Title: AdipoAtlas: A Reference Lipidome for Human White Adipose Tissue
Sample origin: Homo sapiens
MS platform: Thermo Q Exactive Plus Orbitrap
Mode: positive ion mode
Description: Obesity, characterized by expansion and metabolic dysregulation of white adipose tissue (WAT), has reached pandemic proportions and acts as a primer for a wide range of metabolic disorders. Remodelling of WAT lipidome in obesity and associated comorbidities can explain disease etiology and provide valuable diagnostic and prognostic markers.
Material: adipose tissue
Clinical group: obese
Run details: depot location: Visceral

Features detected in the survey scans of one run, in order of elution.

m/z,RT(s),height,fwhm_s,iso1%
255.135,722,5.0e5,5,-
225.135,722,4.9e5,3,-
182.140,722,4.8e5,6,-
222.171,722,4.8e5,4,-
236.151,722,4.7e5,3,-
244.131,722,4.7e5,3,-
245.115,722,4.7e5,3,-
222.099,722,4.7e5,6,-
259.130,722,4.5e5,2,-
180.124,723,2.3e6,9,11
169.145,723,1.5e6,6,-
181.145,723,1.4e6,6,-
193.145,723,1.0e6,3,-
202.975,723,8.5e5,4,-
274.177,723,5.5e5,4,-
246.146,723,4.9e5,3,-
199.001,727,1.9e6,2,-
200.997,727,7.2e5,2,-
181.028,727,5.3e5,2,-
170.027,729,6.2e5,5,-
177.077,729,1.4e6,20,-
156.056,730,4.8e5,6,-
260.162,730,5.6e5,6,-
232.156,730,5.4e5,7,-
286.177,730,4.8e5,4,-
197.001,731,7.7e5,3,-
155.974,731,6.6e5,3,-
165.077,732,3.6e6,7,-
214.108,732,8.7e5,15,13
174.090,732,4.9e5,4,-
157.975,732,1.4e6,6,-
158.013,732,5.4e5,4,-
217.120,733,3.0e6,6,12
199.999,733,7.5e5,6,-
166.134,733,7.5e5,6,-
247.167,733,6.9e5,6,-
159.970,733,6.3e5,7,-
175.098,733,3.5e6,19,-
179.093,733,3.3e6,7,-
180.088,733,4.8e5,8,-
229.120,734,1.2e6,8,-
170.092,734,6.4e5,8,-
185.103,734,6.1e5,7,-
215.104,734,5.8e5,8,-
204.125,734,3.0e6,7,11
179.129,734,2.9e6,7,8
169.108,734,2.6e6,6,-
152.118,734,2.3e6,7,-
206.140,734,2.2e6,6,11
181.108,734,2.2e6,7,-
194.140,734,2.1e6,7,-
180.124,734,2.1e6,7,-
200.997,734,2.1e6,6,6
155.129,734,1.9e6,6,-
231.135,734,1.6e6,6,11
181.028,734,1.6e6,6,-
219.135,734,1.4e6,6,-
233.151,734,1.4e6,6,-
191.129,734,1.4e6,7,-
218.140,734,1.4e6,7,-
181.145,734,1.3e6,7,-
183.124,734,1.3e6,7,-
164.118,734,1.3e6,9,10
206.104,734,1.2e6,8,-
208.119,734,1.2e6,6,-
156.113,734,1.1e6,6,-
208.156,734,1.1e6,6,11
168.113,734,1.1e6,7,-
169.145,734,1.0e6,6,-
245.151,734,1.0e6,6,11
166.109,734,1.0e6,6,-
155.093,734,1.0e6,7,-
195.124,734,9.4e5,7,-
194.104,734,9.0e5,7,-
220.119,734,8.8e5,8,-
184.108,734,8.8e5,6,-
220.156,734,8.7e5,6,-
243.135,734,8.4e5,6,-
205.120,734,8.1e5,6,-
222.135,734,8.1e5,6,-
221.151,734,8.1e5,6,-
193.145,734,8.1e5,6,-
154.134,734,7.0e5,4,-
196.156,734,6.8e5,7,-
230.140,734,6.8e5,7,-
203.129,734,6.7e5,8,-
272.162,734,6.6e5,6,-
258.146,734,6.5e5,6,-
197.103,734,6.4e5,7,-
171.124,734,6.4e5,6,-
210.135,734,6.4e5,4,-
223.119,734,6.4e5,7,-
234.135,734,6.1e5,6,-
207.124,734,6.1e5,7,-
247.130,734,5.7e5,6,-
209.103,734,5.6e5,7,-
235.167,734,5.6e5,7,-
270.146,734,5.4e5,7,-
233.115,734,5.2e5,6,-
224.114,734,5.2e5,6,-
